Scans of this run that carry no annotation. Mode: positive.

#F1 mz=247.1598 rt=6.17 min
124.0860 (999), 80.9471 (145), 206.1387 (90), 190.1134 (79), 125.0834 (75), 148.0825 (68), 107.9638 (61)

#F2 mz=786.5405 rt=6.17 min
184.0727 (999), 784.5885 (412), 619.4887 (103), 185.0743 (56)

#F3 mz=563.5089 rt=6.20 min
560.5229 (999), 282.2776 (276), 561.5070 (271), 310.3096 (190), 527.4850 (134), 545.4922 (127), 560.4535 (112), 207.1714 (103), 319.2238 (103), 543.4950 (97)

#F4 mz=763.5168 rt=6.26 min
184.0720 (999), 101.0701 (738), 759.5781 (285), 760.5754 (214), 185.0743 (207), 761.5651 (106), 465.1497 (77), 706.4882 (75), 293.2563 (73), 457.2251 (73)

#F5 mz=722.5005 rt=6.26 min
685.4366 (999), 686.4359 (234), 663.4563 (152), 664.4568 (103), 551.3212 (89), 495.2683 (74), 607.3972 (73), 552.3317 (70), 687.4314 (43), 439.2081 (41)

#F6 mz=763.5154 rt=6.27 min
184.0723 (999), 101.0701 (455), 759.5884 (147), 706.4810 (101), 601.4623 (92), 760.5607 (78), 185.0731 (77), 760.5912 (76), 761.5648 (67), 256.8220 (61)

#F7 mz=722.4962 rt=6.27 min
685.4366 (999), 686.4364 (234), 663.4606 (177), 551.3226 (66), 607.3913 (58), 664.4593 (54), 608.3926 (49)

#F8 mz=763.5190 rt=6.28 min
101.0701 (999), 184.0720 (742), 760.5663 (151), 761.6151 (116), 759.5864 (108), 124.9981 (92), 601.4643 (73), 726.9810 (71), 189.0504 (68), 185.0780 (66)

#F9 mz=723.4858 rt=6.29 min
685.4352 (999), 686.4374 (254), 663.4502 (126), 687.4500 (62), 607.3951 (54), 551.3234 (50), 495.2596 (50)

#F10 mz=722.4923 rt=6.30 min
685.4358 (999), 686.4390 (263), 663.4529 (194), 664.4529 (115), 607.3912 (84), 495.2687 (81), 551.3179 (68)

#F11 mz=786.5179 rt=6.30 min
184.0723 (999), 784.5859 (464), 185.0768 (95), 124.0867 (57), 619.5066 (44)

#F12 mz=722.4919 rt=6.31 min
685.4366 (999), 686.4380 (279), 663.4614 (208), 495.2631 (107), 607.3893 (77), 664.4545 (55)

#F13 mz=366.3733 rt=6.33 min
366.3736 (999), 349.3519 (231), 349.3277 (189), 184.0764 (182), 331.3203 (172), 80.9478 (142), 156.1360 (113), 235.2420 (111), 123.1201 (109), 262.2658 (104)

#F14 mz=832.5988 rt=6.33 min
832.5880 (999), 649.5173 (501), 184.0716 (277), 773.5160 (218), 173.0785 (159), 774.4966 (115), 165.1148 (113), 400.7292 (91), 332.9272 (67), 170.1525 (64)

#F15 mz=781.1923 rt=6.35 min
184.0728 (999), 781.1893 (276), 185.0748 (77), 371.0991 (47), 341.0183 (46), 373.1031 (45)

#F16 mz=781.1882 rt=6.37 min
781.1914 (999), 184.0728 (814), 371.1053 (104), 373.1027 (74), 223.0662 (63), 356.0651 (55), 597.4862 (55), 447.1132 (53), 721.4680 (46), 359.0248 (44)

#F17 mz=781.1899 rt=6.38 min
781.1876 (999), 184.0731 (323), 372.1044 (130), 373.0996 (102), 430.0879 (77), 371.0985 (67), 356.0687 (63), 721.4699 (53), 299.0614 (47), 445.1226 (34)

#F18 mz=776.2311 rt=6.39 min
371.1015 (999), 184.0719 (978), 355.0699 (962), 445.1178 (644), 429.0899 (543), 356.0667 (487), 372.1000 (398), 772.5906 (374), 373.1008 (346), 357.0656 (294)

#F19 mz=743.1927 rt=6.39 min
184.0737 (999), 299.0627 (375), 503.1128 (169), 605.5447 (138), 83.0587 (114), 355.0719 (106), 430.0887 (106), 686.4445 (106), 505.1198 (89), 623.4274 (89)

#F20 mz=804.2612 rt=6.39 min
184.0735 (999), 623.4984 (258), 146.9796 (179), 747.4814 (149), 387.2303 (146), 765.3702 (140), 664.3297 (137), 665.3282 (134), 748.4861 (131), 419.9755 (128)

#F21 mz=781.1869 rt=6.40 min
184.0736 (999), 781.1876 (853), 355.0678 (154), 357.0642 (117), 358.0681 (98), 373.0935 (98), 372.0955 (90), 446.1207 (83), 356.0668 (82), 371.0991 (78)

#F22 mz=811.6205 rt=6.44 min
184.0726 (999), 185.0756 (86)

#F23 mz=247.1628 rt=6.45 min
124.0864 (999), 125.0875 (239), 247.1627 (129), 189.1154 (55), 149.0910 (49), 217.8796 (49), 201.9133 (40)

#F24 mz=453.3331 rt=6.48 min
187.0375 (999), 188.0423 (255), 160.9634 (131), 107.9628 (128), 178.9049 (121), 395.2853 (118), 361.9989 (112), 415.2731 (112), 435.4473 (112), 335.0834 (109)

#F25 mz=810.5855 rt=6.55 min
184.0730 (999), 185.0777 (47), 806.5607 (46)

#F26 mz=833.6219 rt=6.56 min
649.5149 (999), 650.5244 (818), 184.0738 (605), 773.4951 (513), 774.5108 (464), 146.9818 (446), 628.5377 (216), 576.4979 (186), 649.4462 (186), 385.3445 (168)

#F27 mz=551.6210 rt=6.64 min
196.8644 (999), 375.2155 (723), 287.2252 (706), 141.1602 (672), 468.9829 (672), 509.8550 (672), 191.1052 (620), 128.1052 (603), 256.8322 (603), 298.3668 (586)

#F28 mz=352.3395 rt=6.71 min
329.3237 (999), 330.3336 (257), 91.0591 (199), 347.3336 (188), 158.9571 (166), 133.1090 (152), 282.1913 (152), 123.1134 (125), 147.1161 (111), 302.8250 (108)

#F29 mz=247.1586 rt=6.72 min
124.0860 (999), 189.1199 (109), 148.0839 (64), 97.0629 (50), 159.9786 (45), 155.8181 (41)

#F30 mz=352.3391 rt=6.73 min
329.3232 (999), 75.0257 (418), 330.3256 (274), 350.1977 (258), 325.1695 (222), 321.2464 (147), 90.9753 (137), 147.1256 (131), 127.0914 (124), 312.3181 (124)

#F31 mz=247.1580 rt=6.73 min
124.0876 (999), 83.0632 (80), 80.9457 (65), 240.8686 (55), 206.1407 (53), 199.9861 (51), 181.9782 (47), 204.8582 (43)

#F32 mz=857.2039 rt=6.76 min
855.2120 (999), 357.0781 (179), 374.1054 (173), 200.9537 (161), 433.0854 (138), 796.5833 (135), 854.9816 (135), 184.8872 (123), 374.0858 (123), 372.1089 (114)

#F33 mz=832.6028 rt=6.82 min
649.5153 (999), 773.5153 (717), 774.5084 (603), 184.0731 (427), 776.5170 (415), 627.5326 (364), 650.5200 (270), 346.7983 (264), 437.1868 (264), 86.0967 (258)

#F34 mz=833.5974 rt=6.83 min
773.5031 (999), 649.5193 (824), 774.5015 (420), 334.7743 (229), 780.5443 (218), 341.3001 (213), 487.2745 (207), 401.8769 (186), 201.1705 (180), 797.3167 (180)

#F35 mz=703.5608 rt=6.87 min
703.5633 (999), 701.5421 (107), 335.2353 (85), 616.6045 (81), 367.9517 (79), 394.3247 (73), 635.4519 (71), 305.1380 (69), 410.8392 (69), 175.9546 (67)

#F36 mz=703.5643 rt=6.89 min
703.5602 (999), 335.2180 (309), 175.0338 (295), 701.5476 (247), 639.4150 (155), 184.0681 (144), 314.9345 (144), 385.0270 (144), 96.9256 (137), 647.5610 (137)

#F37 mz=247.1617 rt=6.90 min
124.0857 (999), 247.1636 (125), 125.0835 (100), 165.1154 (89), 80.9473 (77), 148.0857 (62), 129.9485 (46), 206.1409 (40)

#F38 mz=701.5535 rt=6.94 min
701.5464 (999), 206.8940 (221), 699.4982 (221), 216.1094 (193), 445.1129 (193), 333.1980 (174), 444.3511 (170), 368.7694 (165), 298.8441 (160), 369.3555 (160)

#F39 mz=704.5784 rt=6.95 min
701.5486 (999), 702.5475 (746), 704.5694 (558), 335.2194 (366), 333.2030 (333), 702.8438 (197), 528.7799 (173), 600.2870 (173), 284.0855 (164), 579.0035 (164)

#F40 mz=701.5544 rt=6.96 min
335.2159 (999), 206.8950 (578), 399.1794 (403), 699.6075 (359), 332.2095 (351), 333.2006 (351), 359.1551 (351), 615.5809 (333), 101.0338 (324), 364.7823 (324)

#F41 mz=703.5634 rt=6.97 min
703.5586 (999), 701.5480 (438), 335.2195 (125), 430.0953 (94), 333.1968 (85), 80.9476 (72), 314.8502 (72), 158.9643 (70), 160.0351 (66), 243.9299 (66)

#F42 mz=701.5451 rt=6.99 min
701.5505 (999), 335.2220 (497), 333.2032 (297), 370.3532 (176), 300.9173 (141), 654.6647 (136), 256.8170 (121), 406.7434 (121), 379.1640 (118), 334.2087 (115)

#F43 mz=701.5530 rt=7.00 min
701.5486 (999), 333.2075 (405), 335.2192 (324), 281.0038 (111), 698.6135 (108), 334.2032 (105), 335.9985 (105), 373.0947 (100), 315.1784 (95), 458.9417 (95)

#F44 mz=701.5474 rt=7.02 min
701.5460 (999), 333.2047 (446), 334.2093 (310), 196.8665 (264), 633.0214 (213), 257.9315 (196), 254.1123 (179), 335.2191 (179), 699.5208 (174), 298.8733 (170)

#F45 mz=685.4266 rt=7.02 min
685.4343 (999), 208.8955 (123), 683.4521 (88), 205.1464 (78), 330.8451 (78), 175.0335 (76), 433.9442 (76), 348.1938 (72), 369.3481 (72), 190.9001 (70)

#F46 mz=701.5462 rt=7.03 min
333.2017 (999), 391.8430 (385), 369.3478 (377), 345.7916 (354), 355.0735 (354), 280.8155 (330), 335.2267 (330), 165.9236 (315), 556.9924 (315), 82.9477 (307)

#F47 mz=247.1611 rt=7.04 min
124.0867 (999), 247.1650 (151), 80.9464 (138), 206.1416 (108), 189.1091 (105), 187.9978 (97), 107.0579 (88), 165.9634 (73), 125.0916 (69), 135.9696 (69)

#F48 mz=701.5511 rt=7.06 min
701.5475 (999), 333.2011 (231), 334.2198 (163), 577.4308 (163), 335.2228 (126), 206.8908 (123), 188.9354 (121), 458.8019 (121), 139.1485 (107), 534.9958 (105)

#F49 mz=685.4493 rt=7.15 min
216.9210 (999), 510.8881 (705), 471.8658 (628), 569.3795 (577), 198.9889 (551), 189.0495 (538), 302.9694 (538), 644.1801 (512), 80.9456 (487), 251.1228 (487)

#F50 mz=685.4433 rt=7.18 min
569.3871 (999), 373.1007 (908), 299.0512 (893), 429.0956 (863), 562.7833 (757), 225.8791 (741), 371.1754 (651), 494.9774 (651), 190.9104 (605), 296.8741 (575)

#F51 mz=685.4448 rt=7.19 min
429.0831 (999), 395.3515 (886), 399.7450 (811), 642.0055 (716), 348.9880 (697), 424.9688 (697), 226.9505 (641), 431.9568 (641), 200.8602 (622), 353.1265 (603)

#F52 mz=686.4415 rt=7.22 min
686.4407 (999), 356.0712 (359), 187.9887 (320), 225.9874 (320), 300.0554 (320), 568.2706 (313), 512.3086 (290), 376.7295 (282), 409.0107 (282), 503.2032 (282)

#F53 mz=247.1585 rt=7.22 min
124.0864 (999), 189.1124 (127), 125.0901 (122), 165.1113 (88), 80.9472 (67), 206.1369 (46)

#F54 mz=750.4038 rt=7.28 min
709.3793 (999), 711.3780 (979), 710.3962 (464), 712.3829 (292), 164.9185 (124), 187.9901 (107), 184.0692 (102), 216.9200 (102), 693.3517 (102), 380.9207 (96)

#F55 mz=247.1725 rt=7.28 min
124.0867 (999), 148.0883 (158), 189.1124 (117), 125.0886 (55), 206.1391 (41)

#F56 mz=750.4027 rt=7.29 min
709.3845 (999), 711.3845 (453), 710.3872 (390), 712.3788 (146), 220.0939 (109), 330.3372 (99), 627.1865 (97), 203.0627 (85), 315.1916 (77), 736.3539 (73)

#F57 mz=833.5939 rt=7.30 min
833.5897 (999), 773.5128 (961), 649.5211 (849), 146.9802 (500), 774.5107 (431), 184.0709 (393), 650.5221 (367), 663.9554 (213), 775.5205 (179), 591.0662 (175)

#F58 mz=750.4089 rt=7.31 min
709.3818 (999), 710.3829 (352), 711.3826 (332), 712.3794 (222), 693.3611 (103), 172.9908 (65), 369.3602 (65), 164.0753 (60), 196.8617 (60), 637.2072 (58)

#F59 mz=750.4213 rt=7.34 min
709.3798 (999), 711.3771 (605), 710.3839 (526), 712.3849 (199), 693.3448 (163), 471.1713 (75), 331.1479 (72), 299.0223 (60), 387.2045 (58), 657.2662 (57)

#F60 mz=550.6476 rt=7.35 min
142.9391 (999), 298.3447 (893), 511.2785 (595), 80.9479 (510), 226.9585 (312), 326.8059 (248), 316.0045 (241), 198.0344 (234), 351.9226 (227), 82.9447 (220)

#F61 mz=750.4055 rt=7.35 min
709.3782 (999), 710.3814 (485), 711.3814 (416), 712.3690 (207), 693.3494 (123), 695.3517 (115), 489.1873 (108), 653.3318 (102), 471.1548 (85), 191.1521 (74)

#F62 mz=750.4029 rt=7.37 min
709.3783 (999), 710.3832 (665), 711.3770 (486), 712.3799 (304), 331.1492 (152), 713.3882 (144), 471.1499 (131), 695.3522 (114), 333.0599 (104), 696.3495 (104)

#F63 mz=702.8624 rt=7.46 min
226.9492 (999), 430.9090 (632), 158.9624 (231), 362.9276 (223), 498.9121 (149), 294.9510 (134), 294.8615 (113), 566.8922 (110), 159.9671 (108), 228.9500 (108)

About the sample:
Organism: Homo sapiens
Mass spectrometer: maXis
Title: DrugMetabolism
MassIVE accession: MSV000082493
